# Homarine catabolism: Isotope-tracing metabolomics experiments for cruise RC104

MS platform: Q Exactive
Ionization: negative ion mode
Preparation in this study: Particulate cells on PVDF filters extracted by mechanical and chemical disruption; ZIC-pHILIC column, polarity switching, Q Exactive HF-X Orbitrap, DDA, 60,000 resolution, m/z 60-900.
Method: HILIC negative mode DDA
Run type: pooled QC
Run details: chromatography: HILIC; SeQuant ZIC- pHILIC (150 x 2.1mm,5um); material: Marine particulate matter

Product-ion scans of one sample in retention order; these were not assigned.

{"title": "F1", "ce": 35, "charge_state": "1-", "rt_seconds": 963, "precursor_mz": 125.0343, "productMz": [125.0347,67.0289,65.9972,97.0393,81.0444,64.9079,54.0511,54.9084,72.0525,82.0285], "height": [999,986,628,383,360,327,323,316,316,305]}

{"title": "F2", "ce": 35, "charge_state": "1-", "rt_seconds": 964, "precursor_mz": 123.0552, "productMz": [123.0552,81.0446,82.0286,65.0134,58.0286,64.0181,95.0602,96.0443,82.0397,74.9250,121.1350,69.0605], "height": [999,935,235,140,118,89,86,58,46,37,37,36]}

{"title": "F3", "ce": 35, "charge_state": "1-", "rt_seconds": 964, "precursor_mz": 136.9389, "productMz": [136.9390,78.9579,93.0334], "height": [999,26,5]}

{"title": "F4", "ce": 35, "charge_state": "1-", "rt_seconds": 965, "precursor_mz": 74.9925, "productMz": [74.9926], "height": [999]}

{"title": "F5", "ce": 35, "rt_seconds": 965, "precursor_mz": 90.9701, "productMz": [90.9701,74.9895,50.0024,64.0181,76.0164], "height": [999,104,69,9,8]}

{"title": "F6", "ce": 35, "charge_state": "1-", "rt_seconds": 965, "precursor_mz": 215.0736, "productMz": [215.0736,66.9648,149.1155,148.9609,65.9570,147.0998,143.9998,144.0081,93.0527,174.9402,142.9963,92.0493,138.0385,159.0103,132.9834,139.0417,192.9511,74.9925], "height": [999,218,120,102,96,72,53,50,35,32,31,26,24,23,22,16,16,15]}

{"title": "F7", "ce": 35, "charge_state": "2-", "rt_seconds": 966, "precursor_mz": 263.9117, "productMz": [237.9318,250.9222,224.9421,259.9260,251.4218,215.9365,225.4431,216.4376,202.9472,228.9268,238.4327,272.9160,237.9197,224.9530,263.9120,281.9220,246.9363,226.8906], "height": [999,841,641,440,439,346,267,247,240,229,225,154,139,128,126,120,109,107]}

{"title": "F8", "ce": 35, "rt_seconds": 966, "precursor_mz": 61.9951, "productMz": [61.9871,61.9952,60.9919], "height": [999,331,7]}

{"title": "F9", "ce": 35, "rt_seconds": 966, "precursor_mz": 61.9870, "productMz": [61.9872,61.9952,60.9919], "height": [999,340,6]}

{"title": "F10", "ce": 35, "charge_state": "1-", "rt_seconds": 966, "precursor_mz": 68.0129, "productMz": [68.0129,50.0024,65.9973], "height": [999,408,30]}

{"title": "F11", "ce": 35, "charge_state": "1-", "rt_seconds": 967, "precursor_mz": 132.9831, "productMz": [132.9832,74.9925,93.0001,91.0290,65.0132,106.0398,82.0398], "height": [999,89,23,20,20,14,6]}

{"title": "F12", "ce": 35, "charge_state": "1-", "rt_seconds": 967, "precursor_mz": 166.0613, "productMz": [79.9561,124.0505,80.9639,82.0399,81.0446,97.0394,74.9926,90.0086,139.0504,67.0289,122.0317,108.0554,149.0327,82.0373,58.0286,114.1274,78.8694,59.0276], "height": [999,125,78,74,67,61,45,41,35,32,28,28,25,24,23,23,22,21]}

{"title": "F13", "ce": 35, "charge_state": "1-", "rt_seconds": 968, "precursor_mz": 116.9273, "productMz": [116.9273,99.9245,90.0085,73.0282,59.0127], "height": [999,204,56,30,7]}

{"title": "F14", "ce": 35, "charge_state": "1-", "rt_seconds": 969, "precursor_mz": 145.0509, "productMz": [118.0400,145.0510,100.9246,77.0132,65.0132,64.0179,141.8776,98.1193,119.1192], "height": [999,474,145,102,64,47,46,34,33]}

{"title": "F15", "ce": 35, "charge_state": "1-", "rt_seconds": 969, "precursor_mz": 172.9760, "productMz": [132.9832,172.9760,74.9925,132.0556,90.9701,154.9588,146.0349,154.9465,65.0133,91.0289,119.0239,133.9840,146.0713,67.0290,106.0397,131.0352], "height": [999,834,493,134,104,85,81,78,69,60,55,41,34,31,24,23]}

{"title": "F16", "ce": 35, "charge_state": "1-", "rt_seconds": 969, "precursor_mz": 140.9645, "productMz": [74.9925,63.9612,114.0085,140.9645], "height": [999,67,21,21]}

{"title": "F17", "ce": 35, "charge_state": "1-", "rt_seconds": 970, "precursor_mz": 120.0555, "productMz": [120.0555,94.9918,65.0132,79.0289,93.0080,72.0540,82.0769], "height": [999,42,39,33,18,13,13]}

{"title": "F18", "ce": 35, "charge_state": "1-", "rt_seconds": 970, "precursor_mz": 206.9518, "productMz": [206.9519,132.9833,74.9925], "height": [999,70,12]}

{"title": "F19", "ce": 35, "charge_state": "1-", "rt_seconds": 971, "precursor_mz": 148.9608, "productMz": [148.9609,74.9926,106.0399], "height": [999,591,30]}

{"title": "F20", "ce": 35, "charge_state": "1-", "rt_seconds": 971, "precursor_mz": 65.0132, "productMz": [65.0133,64.0054,64.9690], "height": [999,21,8]}

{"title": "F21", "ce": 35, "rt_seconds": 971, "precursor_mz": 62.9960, "productMz": [62.9961,60.9919], "height": [999,6]}

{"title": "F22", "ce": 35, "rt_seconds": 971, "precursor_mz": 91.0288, "productMz": [91.0289,74.9896,50.0024,64.0181,59.9661], "height": [999,306,228,50,36]}

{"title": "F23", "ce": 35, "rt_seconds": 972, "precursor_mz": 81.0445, "productMz": [81.0445,65.0133,64.0180], "height": [999,182,58]}

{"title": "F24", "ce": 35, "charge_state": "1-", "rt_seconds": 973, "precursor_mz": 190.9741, "productMz": [190.9741,164.9386,132.9833,150.9585,90.9701,108.0553], "height": [999,28,17,11,10,6]}

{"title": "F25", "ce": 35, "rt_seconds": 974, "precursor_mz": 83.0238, "productMz": [83.0238,65.0133], "height": [999,18]}

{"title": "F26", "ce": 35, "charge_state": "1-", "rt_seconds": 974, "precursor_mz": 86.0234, "productMz": [86.0235,53.7006,60.6654,59.0126,55.6830,56.7161,58.8726], "height": [999,78,76,75,69,68,63]}

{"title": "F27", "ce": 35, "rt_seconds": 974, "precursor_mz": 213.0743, "productMz": [213.0779,64.9690,149.1155,63.9612,147.0998,142.0041,141.0005,93.0527,92.0493,136.0427,157.0151,65.9684,137.0464,156.0116,148.1122,66.9648,146.0966], "height": [999,220,119,109,79,50,36,32,32,30,23,18,17,16,16,11,10]}

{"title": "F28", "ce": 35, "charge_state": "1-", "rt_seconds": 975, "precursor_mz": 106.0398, "productMz": [106.0398,65.0133,64.0180,70.0089], "height": [999,170,120,5]}

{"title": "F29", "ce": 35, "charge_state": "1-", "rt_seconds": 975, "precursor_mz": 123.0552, "productMz": [81.0446,123.0554,82.0286,58.0286,65.0133,64.0180,82.0396,96.0441,95.0125,79.0291,60.9919,101.0133,79.9321,79.0359,78.9969,90.9469,78.9838,55.9085], "height": [999,939,337,204,102,98,85,79,58,54,53,45,44,42,42,42,42,41]}

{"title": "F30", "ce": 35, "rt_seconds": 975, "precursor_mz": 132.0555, "productMz": [132.0557,91.0289,67.0289,105.0446,74.9925,81.0446,65.0133,64.0179,77.0133,50.0024,93.0002,58.0285,90.0165], "height": [999,956,795,368,240,192,131,85,53,39,30,24,22]}

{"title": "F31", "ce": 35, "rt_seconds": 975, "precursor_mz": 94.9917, "productMz": [76.9688,94.9917], "height": [999,166]}

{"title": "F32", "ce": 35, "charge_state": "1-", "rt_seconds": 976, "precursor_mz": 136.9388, "productMz": [136.9391,78.9578,67.0288,79.9561], "height": [999,46,8,5]}

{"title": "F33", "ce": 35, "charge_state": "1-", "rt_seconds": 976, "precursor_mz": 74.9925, "productMz": [74.9926], "height": [999]}

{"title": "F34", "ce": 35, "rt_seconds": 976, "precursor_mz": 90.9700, "productMz": [90.9701,74.9896,50.0024,64.0181,59.9661,82.0322], "height": [999,107,86,17,13,7]}

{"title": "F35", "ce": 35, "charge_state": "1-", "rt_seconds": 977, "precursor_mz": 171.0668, "productMz": [171.0668,144.0557,65.0133,105.0445,89.0133,130.0398,78.9578,129.0447,106.0399,144.0195,127.0752,148.9608,81.0446,79.0289,127.1117,85.0832,91.9328], "height": [999,417,349,232,222,177,175,113,81,57,53,48,42,35,34,28,26]}

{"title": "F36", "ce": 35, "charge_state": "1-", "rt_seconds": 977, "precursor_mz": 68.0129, "productMz": [68.0130,50.0024,65.9973], "height": [999,357,30]}

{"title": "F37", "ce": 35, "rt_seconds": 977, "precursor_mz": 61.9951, "productMz": [61.9872,61.9952,60.9919], "height": [999,339,6]}

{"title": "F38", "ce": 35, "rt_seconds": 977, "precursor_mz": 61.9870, "productMz": [61.9871,61.9952,60.9919], "height": [999,343,6]}

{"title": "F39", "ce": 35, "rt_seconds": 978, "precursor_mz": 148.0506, "productMz": [74.9925,148.0507,106.0397,65.0133,146.0965,65.9973,121.0395,105.0445,92.0493,107.0238,67.0288,120.0552,81.0446,79.0288,82.0398,66.0085,93.0444,96.0819], "height": [999,603,209,179,112,88,82,69,51,49,39,39,37,34,33,32,30,27]}

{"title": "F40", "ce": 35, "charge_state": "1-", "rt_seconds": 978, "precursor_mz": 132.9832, "productMz": [132.9833,74.9926,93.0002,91.0289,65.0133,106.0398,92.0242,67.0289], "height": [999,84,19,16,16,10,8,6]}

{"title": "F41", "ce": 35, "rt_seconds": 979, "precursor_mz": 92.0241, "productMz": [65.0133,92.0242,50.0024,65.9973], "height": [999,640,58,21]}

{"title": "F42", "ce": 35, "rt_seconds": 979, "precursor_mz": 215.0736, "productMz": [215.0736,66.9648,149.1156,148.9609,65.9570,147.0999,144.0079,143.9998,93.0527,142.9966,138.0384,92.0494,174.9404,159.0111,132.9831,158.0075,139.0418,192.9510], "height": [999,215,131,125,107,78,50,50,45,34,29,28,25,23,21,20,17,14]}

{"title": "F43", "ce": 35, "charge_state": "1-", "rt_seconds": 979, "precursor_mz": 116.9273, "productMz": [116.9273,99.9245,90.0085,73.0282,59.0127,76.9901], "height": [999,210,34,33,10,5]}

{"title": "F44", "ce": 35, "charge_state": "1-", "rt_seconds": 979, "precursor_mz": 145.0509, "productMz": [118.0399,145.0509,100.9247,77.0134,65.0133,64.0180,101.0594,113.1042,91.0288,85.9231,57.0535], "height": [999,408,158,84,67,54,51,46,44,38,37]}

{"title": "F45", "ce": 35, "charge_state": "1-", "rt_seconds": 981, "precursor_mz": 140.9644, "productMz": [74.9926,63.9612,140.9647], "height": [999,62,23]}

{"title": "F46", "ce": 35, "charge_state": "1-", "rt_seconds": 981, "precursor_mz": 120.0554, "productMz": [120.0556,79.0290,65.0133,94.9916,65.9972,93.0332,51.0290,72.0968,55.0366], "height": [999,38,38,18,12,12,12,11,11]}

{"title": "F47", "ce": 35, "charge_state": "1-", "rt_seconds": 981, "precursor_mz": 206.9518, "productMz": [206.9518,132.9832,74.9925,148.9608], "height": [999,68,13,5]}

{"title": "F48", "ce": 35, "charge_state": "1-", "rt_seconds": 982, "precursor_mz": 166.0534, "productMz": [166.0536,79.9561,124.0505,74.9926,82.0398,80.9640,81.0445,97.0395,122.0320,125.0344,139.0502,66.8911,152.9143,69.0831], "height": [999,480,52,41,31,30,28,27,23,22,16,14,13,12]}

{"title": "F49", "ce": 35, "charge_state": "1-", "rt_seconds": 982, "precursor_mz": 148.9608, "productMz": [148.9609,74.9926,75.9933,106.0399], "height": [999,579,19,14]}

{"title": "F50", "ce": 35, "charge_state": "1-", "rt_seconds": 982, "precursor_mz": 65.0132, "productMz": [65.0133,64.0055,64.9690], "height": [999,27,7]}

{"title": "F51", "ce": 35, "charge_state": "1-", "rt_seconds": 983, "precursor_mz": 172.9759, "productMz": [132.9832,172.9760,74.9925,154.9586,90.9701,132.0555,154.9467,65.0132,146.0349,91.0288,133.9840,146.0712,119.0240,67.0288,106.0398,105.0447,81.0446], "height": [999,918,492,119,104,101,65,49,49,37,36,33,30,28,26,24,21]}

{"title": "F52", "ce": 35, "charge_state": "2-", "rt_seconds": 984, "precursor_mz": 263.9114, "productMz": [237.9323,224.9424,250.9226,215.9374,259.9262,225.4431,238.4337,263.9124,228.9271,259.4281,218.9333,251.4224,250.9098,272.9164,224.9532,216.4383,237.4330,237.9449], "height": [999,882,869,690,479,409,392,379,358,344,316,261,192,151,151,150,135,128]}

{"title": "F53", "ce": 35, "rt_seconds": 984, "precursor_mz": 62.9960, "productMz": [62.9961], "height": [999]}

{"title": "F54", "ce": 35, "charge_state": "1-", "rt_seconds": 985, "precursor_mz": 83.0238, "productMz": [83.0238,65.0133,56.0004,68.0003], "height": [999,14,6,5]}

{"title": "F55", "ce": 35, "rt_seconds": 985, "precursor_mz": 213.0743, "productMz": [213.0780,64.9690,149.1155,63.9612,147.0999,142.0041,141.0006,93.0527,92.0493,136.0428,157.0153,65.9684,137.0462,156.0115,148.1123,66.9648,146.0967,91.9800], "height": [999,206,123,98,71,45,41,34,30,28,23,17,16,15,14,9,8,5]}

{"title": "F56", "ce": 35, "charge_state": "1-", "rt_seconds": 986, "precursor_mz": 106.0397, "productMz": [106.0398,65.0133,64.0180,79.0289,79.9990,59.9953,93.9084], "height": [999,140,119,12,6,6,5]}

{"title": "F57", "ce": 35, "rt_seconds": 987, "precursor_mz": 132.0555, "productMz": [91.0289,132.0557,67.0289,105.0447,74.9926,81.0446,65.0133,64.0181,50.0024,93.0000,72.0337,77.0131,69.0012,59.0126,90.0335,67.9896,95.1112,58.0381], "height": [999,883,711,305,281,201,130,53,53,47,30,30,29,28,27,22,22,22]}

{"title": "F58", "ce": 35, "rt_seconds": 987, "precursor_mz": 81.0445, "productMz": [81.0445,65.0133,64.0180], "height": [999,184,46]}

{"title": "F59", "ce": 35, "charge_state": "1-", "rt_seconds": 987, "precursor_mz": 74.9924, "productMz": [74.9925,59.9661], "height": [999,5]}

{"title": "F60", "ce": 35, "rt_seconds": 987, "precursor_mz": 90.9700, "productMz": [90.9701,74.9895,50.0024,65.0133,77.0542,51.0373], "height": [999,93,30,9,7,6]}
